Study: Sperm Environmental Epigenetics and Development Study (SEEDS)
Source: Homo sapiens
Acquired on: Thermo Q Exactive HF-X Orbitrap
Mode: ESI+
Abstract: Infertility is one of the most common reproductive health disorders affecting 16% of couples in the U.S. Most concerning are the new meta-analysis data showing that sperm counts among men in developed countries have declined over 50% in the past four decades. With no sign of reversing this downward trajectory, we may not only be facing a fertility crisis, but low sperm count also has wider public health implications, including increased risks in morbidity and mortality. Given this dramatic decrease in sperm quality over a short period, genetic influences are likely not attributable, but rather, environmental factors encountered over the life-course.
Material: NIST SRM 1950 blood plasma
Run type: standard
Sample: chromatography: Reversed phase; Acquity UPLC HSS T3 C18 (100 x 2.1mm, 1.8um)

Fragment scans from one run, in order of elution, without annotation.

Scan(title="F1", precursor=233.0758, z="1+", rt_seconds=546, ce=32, productMz=np.array([84.960, 99.080, 155.039, 173.048, 189.017, 191.059, 201.046, 205.012, 219.022, 233.076]), ab=np.array([8, 4, 10, 30, 7, 6, 34, 8, 18, 100]))

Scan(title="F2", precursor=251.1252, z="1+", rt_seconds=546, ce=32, productMz=np.array([59.050, 174.955, 188.969, 206.980, 218.979, 223.014, 224.992, 236.991, 241.023, 251.129]), ab=np.array([11, 11, 50, 84, 35, 46, 18, 53, 23, 100]))

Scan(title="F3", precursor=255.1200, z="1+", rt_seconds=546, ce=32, productMz=np.array([84.960, 139.074, 196.920, 212.942, 223.062, 225.042, 227.021, 240.933, 241.036, 255.120]), ab=np.array([40, 20, 20, 10, 14, 22, 21, 51, 22, 100]))

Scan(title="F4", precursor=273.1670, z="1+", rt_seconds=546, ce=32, productMz=np.array([202.911, 218.868, 219.875, 220.884, 227.059, 230.908, 245.071, 258.901, 259.043, 273.168]), ab=np.array([32, 13, 8, 15, 19, 13, 24, 44, 18, 100]))

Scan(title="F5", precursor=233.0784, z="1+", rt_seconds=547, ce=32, productMz=np.array([84.960, 155.038, 173.049, 175.001, 189.017, 191.058, 201.046, 205.011, 219.023, 233.076]), ab=np.array([13, 14, 52, 6, 10, 9, 52, 14, 31, 100]))

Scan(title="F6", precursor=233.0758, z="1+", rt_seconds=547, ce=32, productMz=np.array([84.960, 99.080, 155.038, 173.049, 189.017, 191.060, 201.046, 205.010, 219.023, 233.076]), ab=np.array([15, 6, 15, 44, 11, 12, 54, 16, 32, 100]))

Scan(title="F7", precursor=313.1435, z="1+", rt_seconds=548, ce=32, productMz=np.array([80.948, 91.054, 149.022, 265.018, 266.872, 281.051, 283.031, 296.954, 297.042, 299.062]), ab=np.array([4, 27, 13, 4, 3, 22, 12, 3, 4, 100]))

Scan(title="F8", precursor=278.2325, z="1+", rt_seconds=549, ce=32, productMz=np.array([72.937, 84.960, 149.023, 204.160, 208.884, 209.885, 232.925, 236.875, 264.875, 278.233]), ab=np.array([13, 13, 9, 8, 20, 9, 13, 12, 11, 100]))

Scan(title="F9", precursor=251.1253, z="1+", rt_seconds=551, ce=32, productMz=np.array([84.960, 188.970, 192.966, 204.964, 206.981, 218.980, 223.014, 236.991, 241.025, 251.127]), ab=np.array([7, 30, 8, 7, 57, 28, 20, 36, 10, 100]))

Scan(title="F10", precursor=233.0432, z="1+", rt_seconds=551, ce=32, productMz=np.array([84.960, 99.080, 155.039, 173.049, 187.000, 189.016, 191.058, 201.046, 205.011, 219.023]), ab=np.array([20, 10, 24, 78, 9, 16, 14, 100, 23, 51]))

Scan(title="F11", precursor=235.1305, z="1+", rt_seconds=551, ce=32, productMz=np.array([84.960, 98.975, 179.107, 188.970, 189.045, 202.895, 207.053, 220.905, 220.984, 235.133]), ab=np.array([13, 4, 4, 7, 9, 6, 14, 6, 8, 100]))

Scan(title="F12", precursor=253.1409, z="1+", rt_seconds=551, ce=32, productMz=np.array([84.960, 123.042, 165.088, 208.978, 220.977, 221.114, 224.928, 225.079, 238.941, 238.991]), ab=np.array([100, 29, 33, 32, 15, 33, 22, 20, 54, 16]))

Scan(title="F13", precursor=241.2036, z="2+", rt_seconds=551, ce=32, productMz=np.array([58.065, 105.033, 123.117, 183.912, 201.922, 227.068, 227.939, 229.000, 241.203, 342.265]), ab=np.array([71, 18, 34, 100, 25, 21, 33, 25, 75, 75]))

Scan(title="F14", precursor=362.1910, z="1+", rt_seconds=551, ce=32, productMz=np.array([222.901, 324.856, 347.870, 362.191]), ab=np.array([6, 6, 7, 100]))

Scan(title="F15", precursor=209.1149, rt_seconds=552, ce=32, productMz=np.array([84.960, 99.080, 114.984, 130.981, 132.995, 144.982, 148.991, 158.974, 176.984, 209.118]), ab=np.array([68, 14, 15, 22, 20, 11, 12, 24, 100, 57]))

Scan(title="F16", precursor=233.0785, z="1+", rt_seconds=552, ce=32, productMz=np.array([84.960, 155.039, 173.049, 187.000, 189.017, 191.059, 201.046, 205.011, 219.022, 233.076]), ab=np.array([22, 20, 87, 11, 20, 18, 100, 28, 57, 94]))

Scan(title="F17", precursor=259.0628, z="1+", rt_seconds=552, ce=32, productMz=np.array([84.960, 179.015, 212.947, 218.870, 225.021, 227.041, 243.031, 244.929, 245.046, 259.067]), ab=np.array([6, 5, 7, 6, 5, 17, 8, 5, 100, 4]))

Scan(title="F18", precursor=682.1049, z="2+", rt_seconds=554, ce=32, productMz=np.array([110.071, 155.081, 254.150, 263.140, 350.124, 464.204, 808.886, 957.262, 965.948]), ab=np.array([66, 100, 38, 62, 23, 27, 31, 24, 29]))

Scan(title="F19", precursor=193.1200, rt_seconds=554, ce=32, productMz=np.array([72.937, 84.960, 90.948, 116.962, 132.958, 133.017, 160.953, 161.012, 178.964, 179.023]), ab=np.array([41, 100, 26, 40, 72, 33, 32, 95, 27, 39]))

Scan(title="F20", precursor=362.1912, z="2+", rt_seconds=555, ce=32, productMz=np.array([56.389, 77.235, 86.971, 90.615, 177.914, 289.958, 347.870, 362.190, 529.039, 701.395]), ab=np.array([6, 6, 6, 6, 6, 7, 8, 100, 7, 9]))

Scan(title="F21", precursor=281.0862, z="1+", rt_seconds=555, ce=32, productMz=np.array([119.086, 130.982, 211.044, 235.045, 237.059, 249.061, 253.054, 267.071, 269.086, 281.086]), ab=np.array([5, 8, 3, 10, 3, 10, 3, 100, 2, 8]))

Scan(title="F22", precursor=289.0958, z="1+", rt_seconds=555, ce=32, productMz=np.array([84.960, 199.064, 211.064, 225.082, 229.075, 242.931, 243.093, 247.088, 258.055, 275.118]), ab=np.array([3, 3, 28, 5, 100, 4, 15, 16, 6, 3]))

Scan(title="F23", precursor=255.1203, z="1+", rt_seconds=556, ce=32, productMz=np.array([84.959, 139.072, 196.919, 198.930, 213.095, 225.042, 227.022, 240.936, 241.039, 255.117]), ab=np.array([35, 17, 21, 12, 15, 26, 22, 66, 34, 100]))

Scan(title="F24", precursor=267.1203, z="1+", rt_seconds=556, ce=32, productMz=np.array([84.960, 125.098, 134.943, 135.056, 233.018, 235.035, 235.133, 240.965, 251.024, 253.042]), ab=np.array([6, 6, 6, 6, 5, 13, 6, 15, 11, 100]))

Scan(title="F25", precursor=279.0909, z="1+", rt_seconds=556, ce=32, productMz=np.array([84.959, 149.023, 190.872, 208.884, 232.929, 233.069, 247.052, 259.063, 264.875, 265.076]), ab=np.array([25, 59, 11, 22, 18, 31, 24, 11, 16, 100]))

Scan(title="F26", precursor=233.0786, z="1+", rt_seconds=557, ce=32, productMz=np.array([84.960, 99.080, 155.038, 173.048, 187.003, 189.017, 191.060, 201.046, 205.011, 219.023]), ab=np.array([23, 10, 31, 89, 11, 15, 16, 100, 23, 51]))

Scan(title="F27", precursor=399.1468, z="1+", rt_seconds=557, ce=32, productMz=np.array([72.937, 179.014, 215.033, 225.021, 227.036, 243.032, 244.988, 245.047, 259.063, 399.144]), ab=np.array([3, 4, 3, 6, 21, 7, 4, 100, 4, 39]))

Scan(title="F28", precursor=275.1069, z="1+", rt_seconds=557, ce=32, productMz=np.array([199.063, 211.064, 217.083, 229.075, 243.084, 247.086, 260.902, 261.036, 261.096]), ab=np.array([3, 26, 4, 100, 13, 18, 3, 4, 7]))

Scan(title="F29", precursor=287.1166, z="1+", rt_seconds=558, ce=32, productMz=np.array([82.945, 84.959, 211.065, 217.083, 220.885, 227.034, 229.075, 245.047, 247.090, 258.882]), ab=np.array([10, 11, 28, 5, 12, 9, 100, 48, 18, 5]))

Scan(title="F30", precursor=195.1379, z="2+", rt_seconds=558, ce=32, productMz=np.array([71.929, 84.959, 89.940, 105.935, 117.934, 131.950, 134.958, 149.961, 163.037, 163.978]), ab=np.array([18, 26, 20, 73, 27, 60, 19, 100, 45, 17]))

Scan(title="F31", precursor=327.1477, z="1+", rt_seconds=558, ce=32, productMz=np.array([80.948, 98.984, 211.065, 229.075, 247.086, 269.020, 281.726, 313.209, 327.147]), ab=np.array([8, 10, 24, 100, 15, 5, 4, 7, 26]))

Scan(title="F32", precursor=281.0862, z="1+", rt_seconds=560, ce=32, productMz=np.array([119.086, 130.983, 208.884, 235.044, 237.063, 249.060, 253.055, 267.007, 267.070, 281.082]), ab=np.array([4, 8, 4, 9, 4, 10, 4, 3, 100, 7]))

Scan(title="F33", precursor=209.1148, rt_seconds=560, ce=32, productMz=np.array([72.938, 84.960, 90.948, 114.984, 130.980, 132.995, 148.990, 158.972, 176.984, 209.117]), ab=np.array([15, 69, 12, 17, 21, 22, 11, 24, 100, 78]))

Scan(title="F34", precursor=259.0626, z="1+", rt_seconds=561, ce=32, productMz=np.array([72.938, 84.960, 179.015, 212.946, 218.868, 225.020, 227.035, 243.031, 245.046, 259.059]), ab=np.array([3, 4, 4, 4, 4, 5, 18, 8, 100, 6]))

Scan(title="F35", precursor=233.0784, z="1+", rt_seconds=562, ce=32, productMz=np.array([84.960, 99.080, 155.038, 173.049, 189.016, 191.059, 201.046, 205.011, 219.023, 233.075]), ab=np.array([23, 11, 26, 82, 20, 19, 100, 23, 54, 60]))

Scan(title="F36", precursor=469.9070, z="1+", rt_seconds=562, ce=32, productMz=np.array([107.388]), ab=np.array([100]))

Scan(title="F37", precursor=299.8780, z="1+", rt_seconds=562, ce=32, productMz=np.array([105.936, 141.093, 211.132, 254.844, 255.860, 282.054, 283.041, 285.030, 285.862, 286.050]), ab=np.array([14, 43, 27, 17, 30, 17, 17, 15, 43, 100]))

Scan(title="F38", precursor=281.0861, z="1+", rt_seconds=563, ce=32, productMz=np.array([130.982, 208.884, 235.046, 248.905, 248.966, 249.063, 252.884, 253.880, 267.004, 267.070]), ab=np.array([12, 9, 10, 8, 8, 11, 8, 14, 11, 100]))

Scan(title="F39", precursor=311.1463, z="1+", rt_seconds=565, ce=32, productMz=np.array([85.029, 123.041, 146.976, 181.084, 208.884, 218.870, 236.879, 264.874, 284.881, 296.917]), ab=np.array([58, 94, 37, 100, 58, 41, 46, 61, 37, 77]))

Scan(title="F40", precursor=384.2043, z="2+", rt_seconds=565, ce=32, productMz=np.array([78.440, 152.831, 324.370, 384.204, 482.746, 663.034, 745.419, 746.421]), ab=np.array([1, 1, 1, 100, 1, 1, 8, 3]))

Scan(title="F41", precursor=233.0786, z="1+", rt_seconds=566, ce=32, productMz=np.array([84.960, 100.990, 155.038, 173.048, 189.016, 191.059, 201.046, 205.011, 219.022, 233.075]), ab=np.array([20, 11, 30, 81, 15, 15, 100, 24, 44, 43]))

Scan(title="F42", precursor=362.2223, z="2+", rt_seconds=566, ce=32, productMz=np.array([72.615, 77.429, 89.060, 113.779, 114.419, 133.086, 167.117, 219.215, 329.852, 347.865]), ab=np.array([33, 31, 100, 32, 33, 69, 40, 41, 64, 63]))

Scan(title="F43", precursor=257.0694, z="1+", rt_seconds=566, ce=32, productMz=np.array([84.960, 198.904, 200.919, 211.067, 214.935, 216.913, 224.918, 229.076, 242.929, 243.051]), ab=np.array([31, 9, 14, 11, 10, 18, 22, 26, 100, 12]))

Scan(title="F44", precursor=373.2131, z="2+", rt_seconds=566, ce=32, productMz=np.array([54.985, 89.060, 91.304, 122.143, 126.773, 173.799, 302.792, 328.883]), ab=np.array([49, 91, 47, 52, 55, 52, 100, 55]))

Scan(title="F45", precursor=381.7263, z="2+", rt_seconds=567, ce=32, productMz=np.array([54.519]), ab=np.array([100]))

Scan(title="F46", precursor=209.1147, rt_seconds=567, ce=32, productMz=np.array([84.960, 114.985, 130.980, 132.995, 144.980, 148.990, 158.974, 162.994, 176.984, 209.118]), ab=np.array([89, 16, 22, 28, 14, 18, 28, 17, 100, 65]))

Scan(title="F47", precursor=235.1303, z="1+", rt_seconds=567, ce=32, productMz=np.array([84.960, 163.029, 188.968, 189.045, 202.897, 202.982, 203.058, 207.057, 220.989, 235.133]), ab=np.array([13, 6, 7, 10, 4, 6, 5, 11, 6, 100]))

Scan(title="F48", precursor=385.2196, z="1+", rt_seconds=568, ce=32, productMz=np.array([125.575, 179.758, 190.493, 216.446, 302.790, 385.220]), ab=np.array([3, 3, 4, 4, 4, 100]))

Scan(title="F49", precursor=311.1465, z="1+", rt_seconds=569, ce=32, productMz=np.array([96.938, 146.973, 190.874, 208.882, 218.867, 236.879, 264.875, 284.878, 296.919, 311.145]), ab=np.array([53, 58, 46, 73, 46, 43, 96, 61, 92, 100]))

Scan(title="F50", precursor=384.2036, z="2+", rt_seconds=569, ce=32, productMz=np.array([68.587, 72.801, 253.078, 384.203]), ab=np.array([10, 13, 21, 100]))

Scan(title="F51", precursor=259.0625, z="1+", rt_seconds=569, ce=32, productMz=np.array([72.937, 84.960, 212.946, 218.867, 227.033, 230.956, 243.032, 244.928, 245.047, 259.063]), ab=np.array([5, 11, 14, 12, 19, 6, 9, 6, 100, 7]))

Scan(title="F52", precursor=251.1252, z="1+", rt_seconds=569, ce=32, productMz=np.array([98.985, 173.012, 174.954, 188.969, 204.964, 206.980, 218.979, 223.016, 236.992, 251.128]), ab=np.array([7, 7, 12, 42, 8, 76, 38, 9, 52, 100]))

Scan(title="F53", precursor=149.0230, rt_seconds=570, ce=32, productMz=np.array([51.265, 53.297, 84.960, 137.214, 149.023]), ab=np.array([7, 6, 100, 8, 46]))

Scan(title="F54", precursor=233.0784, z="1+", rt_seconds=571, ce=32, productMz=np.array([84.960, 99.080, 155.039, 173.049, 189.016, 191.060, 201.046, 205.011, 219.022, 233.076]), ab=np.array([20, 10, 23, 81, 12, 16, 100, 24, 43, 32]))

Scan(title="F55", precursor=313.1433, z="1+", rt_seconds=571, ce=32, productMz=np.array([91.054, 144.077, 149.024, 265.021, 281.049, 283.032, 296.951, 297.048, 299.062, 300.065]), ab=np.array([33, 3, 15, 6, 20, 12, 7, 9, 100, 4]))

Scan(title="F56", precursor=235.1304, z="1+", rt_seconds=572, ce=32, productMz=np.array([56.965, 84.960, 163.030, 179.073, 188.968, 189.044, 207.056, 220.906, 220.990, 235.132]), ab=np.array([5, 16, 8, 7, 8, 9, 10, 9, 6, 100]))

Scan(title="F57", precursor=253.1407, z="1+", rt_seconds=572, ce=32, productMz=np.array([84.960, 98.984, 123.041, 175.004, 181.083, 221.111, 224.928, 235.132, 238.945, 253.139]), ab=np.array([89, 16, 18, 14, 16, 18, 23, 14, 39, 100]))

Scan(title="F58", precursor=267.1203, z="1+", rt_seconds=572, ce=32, productMz=np.array([76.090, 84.959, 222.991, 228.220, 235.128, 240.964, 244.265]), ab=np.array([67, 69, 98, 67, 95, 100, 72]))

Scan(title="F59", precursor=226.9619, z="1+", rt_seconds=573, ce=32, productMz=np.array([81.070, 84.960, 90.977, 134.959, 159.013, 182.991, 195.099, 209.115, 212.946, 213.087]), ab=np.array([4, 26, 8, 6, 5, 5, 100, 72, 20, 5]))

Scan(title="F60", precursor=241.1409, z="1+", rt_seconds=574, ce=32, productMz=np.array([84.960, 105.034, 168.923, 183.912, 201.922, 209.114, 227.026, 227.938, 229.000, 229.916]), ab=np.array([11, 24, 8, 100, 25, 27, 22, 24, 28, 10]))

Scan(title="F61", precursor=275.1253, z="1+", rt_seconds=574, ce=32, productMz=np.array([84.960, 190.898, 206.889, 211.065, 229.075, 242.929, 247.088, 260.895, 261.041, 275.125]), ab=np.array([17, 11, 8, 7, 34, 7, 7, 22, 21, 100]))

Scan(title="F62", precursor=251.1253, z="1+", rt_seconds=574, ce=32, productMz=np.array([84.959, 98.984, 161.011, 173.010, 174.954, 188.970, 206.980, 218.979, 236.992, 251.125]), ab=np.array([9, 8, 10, 13, 10, 37, 68, 28, 47, 100]))

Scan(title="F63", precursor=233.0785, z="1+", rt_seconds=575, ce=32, productMz=np.array([84.960, 99.080, 155.038, 173.048, 189.017, 191.060, 201.046, 205.012, 219.022, 233.076]), ab=np.array([22, 10, 28, 72, 13, 15, 100, 22, 41, 28]))

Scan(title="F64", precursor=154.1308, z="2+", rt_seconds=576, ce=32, productMz=np.array([89.906, 90.903, 95.008, 106.943, 108.959, 113.019, 122.930, 123.003, 140.940, 141.014]), ab=np.array([19, 67, 11, 12, 15, 100, 59, 17, 50, 56]))

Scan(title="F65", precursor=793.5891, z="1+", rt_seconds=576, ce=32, productMz=np.array([70.065, 86.096, 110.071, 381.165]), ab=np.array([36, 100, 100, 65]))

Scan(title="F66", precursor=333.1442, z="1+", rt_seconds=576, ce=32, productMz=np.array([205.097, 218.869, 241.095, 255.114, 283.108, 301.121, 333.141]), ab=np.array([31, 30, 40, 82, 65, 69, 100]))

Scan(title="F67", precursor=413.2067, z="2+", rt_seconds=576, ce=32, productMz=np.array([83.797, 189.016, 244.820, 260.973, 301.141, 377.543, 516.261]), ab=np.array([10, 25, 11, 12, 100, 12, 12]))

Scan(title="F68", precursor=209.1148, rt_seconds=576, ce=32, productMz=np.array([84.960, 99.080, 114.984, 130.979, 132.994, 148.990, 158.973, 162.994, 176.984, 209.117]), ab=np.array([78, 17, 14, 24, 27, 17, 31, 15, 100, 82]))

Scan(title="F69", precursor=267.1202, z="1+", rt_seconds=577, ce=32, productMz=np.array([51.713, 59.524, 84.960]), ab=np.array([77, 60, 100]))

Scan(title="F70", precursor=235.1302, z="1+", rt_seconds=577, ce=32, productMz=np.array([81.936, 84.959, 130.979, 179.072, 189.045, 202.896, 207.058, 220.906, 220.987, 235.132]), ab=np.array([5, 13, 6, 7, 11, 6, 12, 8, 8, 100]))

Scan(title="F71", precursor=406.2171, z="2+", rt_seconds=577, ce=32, productMz=np.array([101.547, 188.772, 208.156, 406.218, 789.442, 790.442]), ab=np.array([1, 1, 1, 100, 7, 2]))

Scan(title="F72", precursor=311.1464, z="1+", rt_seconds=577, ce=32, productMz=np.array([123.041, 146.974, 181.083, 190.873, 208.883, 236.879, 264.876, 284.877, 296.920, 311.147]), ab=np.array([80, 40, 60, 39, 61, 35, 45, 44, 55, 100]))

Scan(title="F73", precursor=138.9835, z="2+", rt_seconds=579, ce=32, productMz=np.array([139.074]), ab=np.array([100]))

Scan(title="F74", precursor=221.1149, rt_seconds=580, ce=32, productMz=np.array([84.960, 90.977, 99.081, 144.994, 160.987, 161.013, 163.007, 175.006, 207.012, 221.117]), ab=np.array([39, 24, 10, 11, 10, 28, 41, 26, 20, 100]))

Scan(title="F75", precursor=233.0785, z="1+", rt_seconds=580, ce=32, productMz=np.array([84.960, 100.992, 155.038, 173.049, 189.017, 191.059, 201.046, 205.011, 219.021, 233.075]), ab=np.array([23, 10, 26, 85, 16, 23, 100, 23, 46, 34]))

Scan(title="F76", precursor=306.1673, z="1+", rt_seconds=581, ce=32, productMz=np.array([84.960, 100.076, 203.874, 217.799, 219.870, 221.884, 246.903, 278.908, 291.934, 306.167]), ab=np.array([6, 64, 5, 3, 11, 7, 6, 3, 6, 100]))

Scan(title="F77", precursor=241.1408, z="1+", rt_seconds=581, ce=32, productMz=np.array([58.066, 84.960, 105.033, 183.912, 196.921, 201.923, 209.116, 227.025, 227.939, 229.002]), ab=np.array([8, 11, 24, 100, 8, 34, 18, 11, 28, 24]))

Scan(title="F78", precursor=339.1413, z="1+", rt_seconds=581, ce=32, productMz=np.array([53.920, 123.041, 137.057, 202.874, 209.078, 220.882, 292.922, 304.940, 310.936, 322.949]), ab=np.array([23, 23, 61, 29, 100, 37, 23, 42, 27, 50]))

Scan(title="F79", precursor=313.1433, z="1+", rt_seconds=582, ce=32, productMz=np.array([91.054, 149.024, 241.034, 265.020, 267.059, 281.050, 283.031, 285.065, 297.048, 299.062]), ab=np.array([28, 14, 5, 5, 18, 20, 15, 6, 5, 100]))

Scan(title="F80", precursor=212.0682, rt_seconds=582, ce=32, productMz=np.array([127.956, 145.967, 151.075, 152.079, 159.982, 163.977, 165.091, 166.095, 177.993, 194.089]), ab=np.array([8, 13, 18, 74, 7, 5, 10, 81, 7, 100]))

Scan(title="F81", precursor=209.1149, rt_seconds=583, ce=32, productMz=np.array([84.960, 99.081, 114.985, 130.980, 132.995, 148.991, 158.974, 162.994, 176.984, 209.118]), ab=np.array([77, 15, 16, 14, 24, 18, 28, 13, 100, 55]))

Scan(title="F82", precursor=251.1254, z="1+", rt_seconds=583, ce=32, productMz=np.array([84.960, 173.013, 173.049, 174.955, 188.970, 191.058, 192.965, 206.980, 218.978, 236.992]), ab=np.array([15, 17, 29, 16, 65, 53, 15, 100, 43, 59]))

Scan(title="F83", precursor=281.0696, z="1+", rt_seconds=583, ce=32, productMz=np.array([56.965, 84.960, 180.889, 234.023, 248.912, 248.967, 249.044, 252.885, 253.880, 267.054]), ab=np.array([6, 5, 4, 5, 4, 5, 15, 5, 5, 100]))

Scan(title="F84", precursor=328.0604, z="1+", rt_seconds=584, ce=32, productMz=np.array([98.985, 100.937, 164.083, 238.029]), ab=np.array([20, 13, 44, 100]))

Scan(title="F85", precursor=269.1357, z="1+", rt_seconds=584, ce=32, productMz=np.array([80.948, 84.960, 109.102, 137.057, 139.073, 175.043, 237.145, 240.912, 255.098, 269.135]), ab=np.array([16, 28, 20, 17, 23, 15, 14, 22, 14, 100]))

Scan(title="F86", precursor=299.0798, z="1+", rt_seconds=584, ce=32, productMz=np.array([84.960, 244.858, 254.857, 265.023, 272.854, 281.052, 283.037, 285.030, 285.862]), ab=np.array([23, 27, 23, 27, 30, 100, 86, 75, 43]))

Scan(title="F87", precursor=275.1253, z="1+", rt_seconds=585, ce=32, productMz=np.array([84.960, 139.072, 206.890, 211.064, 229.073, 230.887, 242.926, 260.893, 261.043, 275.125]), ab=np.array([7, 3, 3, 2, 10, 2, 3, 9, 5, 100]))

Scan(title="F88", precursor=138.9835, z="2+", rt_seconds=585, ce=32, productMz=np.array([74.806, 121.309, 168.890, 222.274]), ab=np.array([77, 100, 83, 87]))

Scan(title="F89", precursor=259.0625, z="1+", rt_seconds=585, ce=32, productMz=np.array([84.960, 168.925, 212.947, 213.959, 218.867, 227.039, 230.957, 231.970, 244.932, 245.046]), ab=np.array([31, 15, 39, 15, 25, 15, 15, 11, 16, 100]))

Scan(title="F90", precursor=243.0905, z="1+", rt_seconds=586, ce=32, productMz=np.array([84.959, 184.913, 196.921, 202.874, 211.064, 214.931, 220.886, 228.920, 229.075, 243.088]), ab=np.array([6, 14, 6, 6, 25, 7, 11, 7, 100, 8]))

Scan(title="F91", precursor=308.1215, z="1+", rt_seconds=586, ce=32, productMz=np.array([82.065, 190.874, 208.884, 210.039, 218.868, 221.107, 227.064, 253.079, 262.890, 308.119]), ab=np.array([24, 18, 20, 31, 23, 20, 49, 96, 27, 100]))

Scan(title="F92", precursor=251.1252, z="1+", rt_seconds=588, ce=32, productMz=np.array([84.960, 98.985, 173.012, 174.955, 188.969, 192.966, 206.980, 218.979, 236.992, 251.123]), ab=np.array([11, 10, 8, 7, 39, 8, 72, 32, 50, 100]))

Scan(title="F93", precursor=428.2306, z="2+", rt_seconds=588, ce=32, productMz=np.array([107.050, 428.230, 626.147, 683.285, 833.467]), ab=np.array([1, 100, 1, 1, 7]))

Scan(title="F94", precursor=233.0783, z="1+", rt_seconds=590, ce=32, productMz=np.array([84.960, 155.038, 171.005, 173.049, 189.017, 191.059, 201.046, 205.012, 215.083, 219.022]), ab=np.array([21, 28, 9, 81, 18, 17, 100, 24, 19, 50]))

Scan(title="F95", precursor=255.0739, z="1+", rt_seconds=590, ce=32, productMz=np.array([84.960, 139.074, 196.918, 198.928, 223.065, 225.044, 227.024, 240.939, 241.037, 241.083]), ab=np.array([63, 42, 22, 22, 45, 35, 38, 100, 60, 29]))

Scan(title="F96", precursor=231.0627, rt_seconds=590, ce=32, productMz=np.array([84.960, 169.011, 174.901, 185.007, 192.911, 198.987, 199.023, 203.018, 203.059, 217.033]), ab=np.array([55, 15, 19, 23, 22, 15, 49, 33, 15, 100]))

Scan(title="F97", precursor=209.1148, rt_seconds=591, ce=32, productMz=np.array([84.960, 114.985, 130.980, 132.995, 148.990, 149.023, 158.973, 162.994, 176.984, 209.117]), ab=np.array([79, 14, 15, 26, 16, 17, 26, 14, 88, 100]))

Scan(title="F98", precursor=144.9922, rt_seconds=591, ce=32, productMz=np.array([56.965, 71.952, 84.960, 88.076, 98.986, 99.044, 100.958, 102.971, 116.998, 127.038]), ab=np.array([2, 2, 100, 2, 10, 12, 6, 9, 7, 3]))

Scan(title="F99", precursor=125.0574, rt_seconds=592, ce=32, productMz=np.array([78.997, 92.901, 92.949, 93.013, 97.008, 108.045, 108.942, 110.914, 110.957, 111.023]), ab=np.array([6, 37, 6, 21, 9, 7, 16, 4, 13, 100]))

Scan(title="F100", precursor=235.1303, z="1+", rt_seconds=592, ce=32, productMz=np.array([84.960, 145.018, 163.029, 179.105, 188.970, 189.045, 207.052, 220.905, 220.991, 235.133]), ab=np.array([11, 6, 4, 5, 7, 6, 14, 6, 10, 100]))
